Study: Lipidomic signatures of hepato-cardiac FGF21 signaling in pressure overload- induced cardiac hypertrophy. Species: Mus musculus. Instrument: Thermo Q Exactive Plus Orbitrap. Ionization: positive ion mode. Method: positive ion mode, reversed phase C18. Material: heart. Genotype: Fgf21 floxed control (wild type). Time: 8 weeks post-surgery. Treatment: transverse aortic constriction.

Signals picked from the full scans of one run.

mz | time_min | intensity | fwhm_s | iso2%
188.1648 | 17.52 | 7.5e5 | 62 | -
152.1266 | 17.52 | 6.2e5 | 14 | -
280.2382 | 17.55 | 7.2e5 | 39 | -
183.1573 | 17.55 | 6.7e5 | 16 | -
221.2015 | 17.55 | 6.5e5 | 18 | -
185.2014 | 17.55 | 6.0e5 | 13 | -
298.2125 | 17.58 | 6.9e5 | 13 | -
193.1613 | 17.58 | 6.5e5 | 7 | -
202.1077 | 17.64 | 7.9e5 | 32 | -
268.2383 | 17.64 | 6.9e5 | 27 | -
224.1869 | 17.67 | 6.9e5 | 42 | -
307.2377 | 17.67 | 6.4e5 | 13 | -
256.1657 | 17.73 | 6.6e5 | 48 | -
482.4058 | 17.78 | 7.1e5 | 37 | -
284.2122 | 17.81 | 7.7e5 | 39 | -
152.1436 | 17.81 | 7.6e5 | 91 | -
279.1816 | 17.81 | 6.6e5 | 58 | -
180.1578 | 17.81 | 6.3e5 | 12 | -
236.1865 | 17.84 | 1.1e6 | 18 | -
209.1844 | 17.84 | 7.9e5 | 48 | -
310.2125 | 17.84 | 7.5e5 | 12 | -
202.1804 | 17.87 | 7.0e5 | 28 | -
297.2289 | 17.90 | 7.2e5 | 53 | -
187.1233 | 17.94 | 8.6e5 | 34 | -
236.1397 | 17.94 | 6.6e5 | 16 | -
265.1659 | 17.94 | 6.4e5 | 11 | -
272.1758 | 17.96 | 7.6e5 | 51 | -
236.1949 | 17.96 | 6.1e5 | 19 | -
285.3345 | 17.99 | 6.7e5 | 23 | -
315.2544 | 17.99 | 6.2e5 | 12 | -
257.1497 | 18.02 | 7.2e5 | 51 | -
193.1612 | 18.02 | 6.7e5 | 21 | -
160.0970 | 18.05 | 8.9e5 | 62 | -
291.2373 | 18.05 | 7.6e5 | 30 | -
159.1211 | 18.05 | 6.7e5 | 11 | -
224.1838 | 18.08 | 1.0e6 | 80 | -
242.1500 | 18.11 | 7.1e5 | 9 | -
238.1994 | 18.11 | 6.7e5 | 32 | -
178.0865 | 18.17 | 8.3e5 | 98 | -
251.1392 | 18.20 | 1.1e6 | 347 | -
193.0974 | 18.20 | 8.7e5 | 177 | -
305.2450 | 18.20 | 8.4e5 | 43 | -
197.1845 | 18.20 | 7.5e5 | 7 | -
209.1763 | 18.20 | 7.1e5 | 13 | -
157.0973 | 18.23 | 7.0e5 | 66 | -
331.2606 | 18.26 | 7.1e5 | 16 | -
207.1603 | 18.29 | 1.2e6 | 53 | -
271.2017 | 18.32 | 1.3e6 | 349 | -
749.5463 | 18.35 | 9.3e5 | 87 | -
263.1392 | 18.35 | 7.3e5 | 41 | -
183.1213 | 18.37 | 9.3e5 | 208 | -
259.1654 | 18.37 | 8.2e5 | 96 | -
242.2114 | 18.41 | 1.2e6 | 371 | -
168.1215 | 18.41 | 7.5e5 | 16 | -
285.3346 | 18.41 | 6.6e5 | 19 | -
189.1318 | 18.43 | 8.2e5 | 14 | -
313.2122 | 18.43 | 8.0e5 | 55 | -
295.2492 | 18.43 | 7.0e5 | 26 | -
340.3939 | 18.43 | 6.8e5 | 14 | -
154.0865 | 18.46 | 1.2e6 | 347 | -
558.4027 | 18.46 | 8.4e5 | 32 | -
333.2839 | 18.46 | 7.7e5 | 19 | -
291.2373 | 18.46 | 7.5e5 | 44 | -
277.1548 | 18.49 | 1.1e6 | 360 | -
396.3323 | 18.49 | 9.5e5 | 133 | -
284.1970 | 18.49 | 7.9e5 | 53 | -
236.1397 | 18.49 | 6.4e5 | 23 | -
163.0868 | 18.53 | 7.7e5 | 152 | -
205.1531 | 18.55 | 1.3e6 | 580 | -
571.4149 | 18.55 | 1.1e6 | 197 | -
266.1387 | 18.58 | 1.2e6 | 319 | -
237.1236 | 18.58 | 9.5e5 | 195 | -
214.1188 | 18.61 | 9.4e5 | 105 | -
233.1287 | 18.61 | 7.7e5 | 48 | -
346.2967 | 18.64 | 1.2e6 | 193 | -
240.2152 | 18.64 | 1.1e6 | 360 | -
880.6218 | 18.64 | 1.1e6 | 258 | -
529.3682 | 18.64 | 9.0e5 | 37 | -
202.1077 | 18.64 | 8.0e5 | 55 | -
924.6483 | 18.64 | 7.5e5 | 25 | -
280.2383 | 18.64 | 7.2e5 | 11 | -
529.4152 | 18.64 | 7.0e5 | 12 | -
348.2952 | 18.67 | 8.0e5 | 53 | -
482.4058 | 18.67 | 7.5e5 | 18 | -
168.1022 | 18.70 | 1.1e6 | 362 | -
213.1680 | 18.70 | 9.5e5 | 188 | -
170.1372 | 18.70 | 8.7e5 | 99 | -
183.1574 | 18.73 | 7.7e5 | 18 | -
272.1759 | 18.73 | 6.9e5 | 18 | -
253.2104 | 18.76 | 1.1e6 | 206 | -
203.1183 | 18.76 | 1.0e6 | 360 | -
208.1699 | 18.79 | 8.8e5 | 179 | -
661.4937 | 18.82 | 1.1e6 | 358 | -
155.1546 | 18.82 | 8.7e5 | 161 | -
338.3418 | 18.82 | 8.5e5 | 87 | -
176.0710 | 18.85 | 1.3e6 | 319 | -
162.0916 | 18.85 | 1.1e6 | 332 | -
154.1422 | 18.85 | 8.8e5 | 192 | -
265.1548 | 18.94 | 1.3e6 | 304 | -
309.2173 | 18.94 | 1.3e6 | 305 | -
279.1704 | 18.94 | 1.2e6 | 326 | -
291.2068 | 18.94 | 1.2e6 | 264 | -
321.2537 | 18.94 | 1.2e6 | 108 | -
294.1812 | 18.94 | 1.2e6 | 353 | -
310.2240 | 18.94 | 1.1e6 | 188 | -
220.1335 | 18.94 | 9.1e5 | 193 | -
170.1654 | 18.96 | 1.3e6 | 322 | -
275.1755 | 18.96 | 1.3e6 | 100 | -
180.1021 | 18.96 | 1.2e6 | 362 | -
220.1891 | 18.96 | 1.1e6 | 370 | -
248.1871 | 18.99 | 1.3e6 | 15 | -
335.2442 | 18.99 | 1.3e6 | 127 | -
322.2490 | 18.99 | 1.3e6 | 14 | -
150.0916 | 18.99 | 1.3e6 | 326 | -
225.1235 | 18.99 | 1.3e6 | 322 | -
256.1657 | 18.99 | 1.2e6 | 24 | -
332.2334 | 18.99 | 1.2e6 | 8 | -
316.2021 | 18.99 | 1.1e6 | 14 | -
315.2544 | 18.99 | 1.1e6 | 21 | -
305.2451 | 19.02 | 1.2e6 | 28 | -
321.2286 | 19.02 | 1.2e6 | 15 | -
293.1972 | 19.02 | 1.1e6 | 277 | -
231.1606 | 19.05 | 1.3e6 | 16 | -
171.1130 | 19.05 | 1.2e6 | 17 | -
250.1664 | 19.05 | 1.2e6 | 23 | -
170.1290 | 19.05 | 1.1e6 | 15 | -
285.3346 | 19.75 | 3.8e5 | 13 | -
